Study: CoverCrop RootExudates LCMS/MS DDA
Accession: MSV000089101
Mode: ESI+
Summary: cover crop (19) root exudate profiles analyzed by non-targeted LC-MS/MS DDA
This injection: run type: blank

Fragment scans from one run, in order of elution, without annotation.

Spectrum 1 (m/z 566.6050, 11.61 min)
strong (>30%): 555.8301 552.2791 543.3046 525.3102 522.3478 521.2267 503.3921 499.3469 499.2304 479.3545 390.0554 381.1745 371.3581 314.2090 311.3027 305.1879 298.9390 290.1480 280.1966 268.1198 257.1507 245.2254 238.0476 232.1135 229.0406 226.9554 204.0505 104.9937

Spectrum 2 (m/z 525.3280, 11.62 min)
strong (>30%): 521.6762 490.3914 485.1492 479.3224 474.7958 466.0965 463.0469 446.1848 435.2793 435.0594 426.3268 398.0942 373.2768 362.1727 331.1691 327.2032 325.2151 325.1935 319.0363 314.8918 307.2331 239.1449 206.9007 200.1979 184.8947 177.1096 133.0963 123.9383

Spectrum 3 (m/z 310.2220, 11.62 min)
strong (>30%): 270.2804 251.0851 240.1759 214.1532 212.1362 200.1419 196.1148 184.1298
medium (5-30%): 268.1752 268.1118 267.1909 266.2480 253.1638 252.1338 251.1688 248.0656 238.1651 232.0316 225.1420 224.1432 209.1243 185.1249 184.1125 172.1073 168.0166 155.0347 150.0617 115.9709

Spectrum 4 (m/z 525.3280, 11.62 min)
strong (>30%): 484.3193 378.2131 374.0345 133.0916
medium (5-30%): 476.3133 474.8025 463.3748 451.2990 442.9591 435.2762 427.2185 427.2071 421.2468 399.1914 398.7099 385.2116 383.2115 357.7696 343.2293 342.3346 327.1842 323.2267 270.2085 242.8543 233.1798 228.1821 173.0725 151.1095

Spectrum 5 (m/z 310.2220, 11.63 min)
strong (>30%): 296.1449 278.8039 270.2844 270.2750 268.2128 268.1982 267.2075 251.9065 251.1245 246.1948 240.0847 225.1544 213.0700 210.1269 203.0963 198.1286 197.0417 187.1254 175.0389 172.1060 171.1160 156.9813 123.1083 121.0993 119.0828 93.0708 81.0697 81.0650

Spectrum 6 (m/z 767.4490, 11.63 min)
strong (>30%): 767.4575
weak (<5%): 752.4131 731.1967 730.5319 724.3697 690.9472 682.7711 643.3434 614.3411 598.8403 593.2074 552.8342 495.2755 479.1561 476.4335 461.3130 460.2591 456.4156 441.2930 427.2037 397.1835 391.1957 384.9011 371.1048 284.2777 239.1107

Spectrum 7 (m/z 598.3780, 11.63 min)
strong (>30%): 562.0078 559.2765 558.3060 557.0379 554.8307 532.1829 530.1961 509.4818 473.3119 470.2471 443.2769 428.0882 421.1937 411.1736 325.7578 323.1460 308.2318 287.2758 267.1893 264.1646 236.8849 231.1013 226.9440 212.0766 177.0560 175.1313 139.9157 100.1105

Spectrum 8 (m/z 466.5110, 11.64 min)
strong (>30%): 427.2138
medium (5-30%): 425.3039 385.1715 311.1836 279.2525 191.1846 166.9562 101.0559 98.9799
weak (<5%): 430.3575 426.2276 419.1161 403.0876 402.2337 399.2859 391.2829 386.1892 383.1812 381.2684 340.3311 315.1260 303.2485 299.3525 281.1524 167.9918

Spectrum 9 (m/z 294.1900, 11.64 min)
strong (>30%): 279.0844 278.0952 265.1849 264.1446 239.1269 239.1100 237.0936 235.1972 234.1137 225.1066 208.1022 207.1034 196.1200 168.0865 135.0845 126.9850 119.0911 77.0429
medium (5-30%): 264.1091 259.1358 254.0663 209.9773 183.0477 166.9835 149.0196 138.0934 133.0550 83.0116

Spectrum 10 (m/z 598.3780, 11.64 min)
strong (>30%): 525.3773 509.4553 365.1349 301.1695 244.2376 89.0680 59.0541
medium (5-30%): 590.3848 558.3034 551.4131 526.3136 449.8572 415.2480 383.2618 365.2618 329.2314 312.6948 273.0570 244.8676 187.1426 182.9592 170.1160 149.1299 144.0814 123.9456 117.9633 117.0876 71.0824

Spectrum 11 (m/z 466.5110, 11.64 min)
strong (>30%): 427.2102
medium (5-30%): 448.2429 439.2537 427.1770 426.2464 425.3270 425.2601 407.2461 396.0866 385.1973 385.1774 366.2372 315.1216 299.1867 298.3452 283.1746 255.1763 222.1186 203.0650 142.9400 136.0385 135.1146 133.0905 128.0351 122.0926 101.0675

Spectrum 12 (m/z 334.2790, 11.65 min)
strong (>30%): 317.2840 149.1345 137.1371 123.1244 123.1159 109.1016 107.0877 95.0835 93.0694 81.0711
medium (5-30%): 287.1752 159.1223 150.1353 145.1031 135.1169 133.1033 133.0970 131.0896 131.0837 127.0912 121.0990 119.0862 111.1166 110.1043 95.0941 81.0770 79.0538 67.0522

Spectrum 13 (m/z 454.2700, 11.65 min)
strong (>30%): 436.2858 288.1604 274.1441 262.1140 262.1034
medium (5-30%): 437.2907 418.2790 372.2260 354.2018 303.1863 274.1840 264.1221 248.1413 248.1319 234.1157 234.1086 218.0809 213.0898 206.0912 205.0775 186.0901 180.0990 166.0484 152.0420 133.0986 121.1057 109.1006 67.0556

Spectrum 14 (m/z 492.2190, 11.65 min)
strong (>30%): 449.2456 448.2533
medium (5-30%): 451.3081 449.2580 411.1017 376.1699 224.9498 105.0398
weak (<5%): 492.2219 453.1004 426.2681 392.2607 361.2684 348.1537 343.2320 331.1947 319.0035 307.1775 293.2212 287.9766 264.1180 263.1106 226.0039 179.0634 177.0949 151.0491 128.9465 110.0193

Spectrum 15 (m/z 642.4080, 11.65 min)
strong (>30%): 628.3854 592.3239 497.3535 412.3318 144.0710
medium (5-30%): 624.2330 620.3823 613.8859 601.4293 544.0784 523.2869 455.9572 447.8458 431.9911 426.3628 346.2333 233.1575

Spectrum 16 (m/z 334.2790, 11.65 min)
strong (>30%): 149.1339 133.1119 125.1394 123.1202 121.1019 109.1084 109.1006 107.0895 105.0756 95.0887 95.0816 93.0729 93.0670 81.0698 67.0615
medium (5-30%): 317.3009 317.2794 219.1123 207.1252 175.1481 163.1494 151.1496 147.1192 119.0870 97.1087 96.0945 67.0551 65.0349

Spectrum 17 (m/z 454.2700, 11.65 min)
strong (>30%): 436.2873 288.1631 262.1031
medium (5-30%): 437.3120 437.2888 418.2733 355.2129 354.2082 336.1991 324.2058 314.1767 302.1759 301.1552 300.1621 276.1262 274.1425 264.1349 264.1228 248.1281 206.0855 206.0750 192.0707 192.0628 152.1136 109.1026 105.0714 95.0844 83.0855

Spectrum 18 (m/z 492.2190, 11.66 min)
strong (>30%): 448.2502 224.9447
medium (5-30%): 484.0110 475.2494 452.2882 452.2357 450.3875 449.2619 449.2406 448.2343 436.2447 428.3155 383.1902 367.0462 339.2374 326.2208 293.0786 273.2463 249.0668 223.1535 199.0047 152.9578 122.0365 114.0952 107.9708
weak (<5%): 393.2488 264.9709 116.0517

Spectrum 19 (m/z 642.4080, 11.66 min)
strong (>30%): 629.7365 621.3884 616.8345 606.3469 583.4558 516.1824 476.2573 475.2061 471.2341 449.8015 449.0872 441.3089 430.3276 427.2167 398.3886 371.2399 365.1294 364.2796 355.0951 324.7784 318.1477 283.2295 221.1100 134.0468 133.0960 131.0694 117.0940 68.0217

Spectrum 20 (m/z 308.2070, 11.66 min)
strong (>30%): 308.2116 293.1871 279.1952 278.1945 275.1364 267.1308 266.2112 264.1767 263.1679 249.1531 231.1023 223.1279 195.1176 194.0994 184.9756 183.1136 169.1002 160.1008 155.0787 153.0286 137.8870 126.0955 121.0951 119.0806 98.9781 83.0445 80.9512
medium (5-30%): 98.9882

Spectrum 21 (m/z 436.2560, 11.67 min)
strong (>30%): 396.2276 395.2286
medium (5-30%): 419.2708 418.2624 401.2409 397.2731 396.2591 396.2039 395.2616 395.2502 355.2846 341.7520 339.2036 338.3053 336.2938 313.1785 313.1639 308.2127 300.9078 283.1065 257.1448 255.0804 248.1231 213.1148 186.0132 177.0698 124.9404 98.0232

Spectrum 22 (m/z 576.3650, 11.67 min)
strong (>30%): 574.6168 571.0176 569.1874 559.2915 545.3589 535.3232 516.3710 481.1916 463.2134 444.1803 438.2297 428.7290 413.3028 369.2302 345.0081 337.2606 334.1385 323.1381 300.1779 295.3423 282.3029 177.1250 172.0061 149.0171 112.1130 105.0723 89.0555

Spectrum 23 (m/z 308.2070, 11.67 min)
strong (>30%): 293.2094 291.2102 278.1932 267.0067 263.1391 251.1578 237.2166 236.1958 233.1149 230.9669 226.0297 224.1445 224.0457 212.1445 211.1556 208.1229 193.1196 185.1020 185.0259 184.0751 151.1145 132.9840 122.1036 110.0940 109.0617 98.9868 81.0692 72.0538

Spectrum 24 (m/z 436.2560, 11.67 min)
strong (>30%): 395.2350
medium (5-30%): 396.2396 313.1597 252.8911 154.1300
weak (<5%): 400.3187 395.6584 394.3591 339.3091 336.2858 326.1844 314.1845 312.1632 289.2568 284.1088 283.1057 274.1953 255.0717 248.1342 244.0851 211.1049 185.1324 182.9173 161.9974 145.0988 112.0494 107.9702 105.0719

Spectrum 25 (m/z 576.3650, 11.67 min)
strong (>30%): 570.2820 569.9130 542.3471 542.3195 531.3234 503.3295 497.5601 481.3729 477.1141 472.0561 458.2302 453.7628 448.9312 443.7668 429.2771 400.9014 368.2265 348.3017 347.1901 295.3078 288.9268 200.2041 175.1261 158.0347 137.0386 126.0421 111.1178 69.0700

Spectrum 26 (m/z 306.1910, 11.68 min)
strong (>30%): 279.2073 278.1837 271.1896 264.1756 263.1738 262.1598 250.1609 249.1537 249.1103 235.1467 223.9830 223.1288 223.1074 222.1333 210.1373 207.1050 205.0979 182.0932 181.1595 171.1138 169.9609 166.0862 135.1208 134.0966 121.0966 84.0785 79.0494 55.0528

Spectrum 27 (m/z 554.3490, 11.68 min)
strong (>30%): 537.3557 537.3155 520.8202 518.3813 516.5089 514.2305 514.2094 513.1105 496.3660 495.3593 483.3538 473.1750 472.1761 471.2299 470.2256 455.2913 418.1506 406.2831 303.1863 237.1273 223.0730 177.1114 111.0492
medium (5-30%): 304.2314 273.0897 258.9355 145.0999

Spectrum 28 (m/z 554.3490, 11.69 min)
strong (>30%): 448.1248 309.2892 109.0306
medium (5-30%): 539.2753 536.3318 514.4507 514.2053 513.3193 505.3366 495.2318 474.3883 455.2627 437.2238 429.2292 428.7484 427.2735 427.2206 427.2054 389.8375 376.2053 355.2351 329.8338 301.1927 211.2421 175.0914 155.1824 133.0916 103.0159

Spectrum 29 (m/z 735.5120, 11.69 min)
strong (>30%): 727.4312 720.0724 693.4619 692.3611 691.5080 691.3591 654.9677 643.3481 642.3714 607.3936 605.2256 595.7134 591.1777 583.1310 571.1992 567.1955 560.2725 543.8565 525.1796 510.1747 441.0353 429.2811 395.2372 383.3668 373.7306 346.8535 302.0822 219.1030

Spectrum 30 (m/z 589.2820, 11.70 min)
strong (>30%): 583.5479 572.3848 572.3495 542.3696 531.3303 516.4918 447.2536 420.2563 395.2457 395.2206 376.2274 340.2054 325.8706 320.6830 301.2700 293.1144 289.1984 288.9970 284.2770 263.2004 240.9184 239.1760 217.1980 177.1078
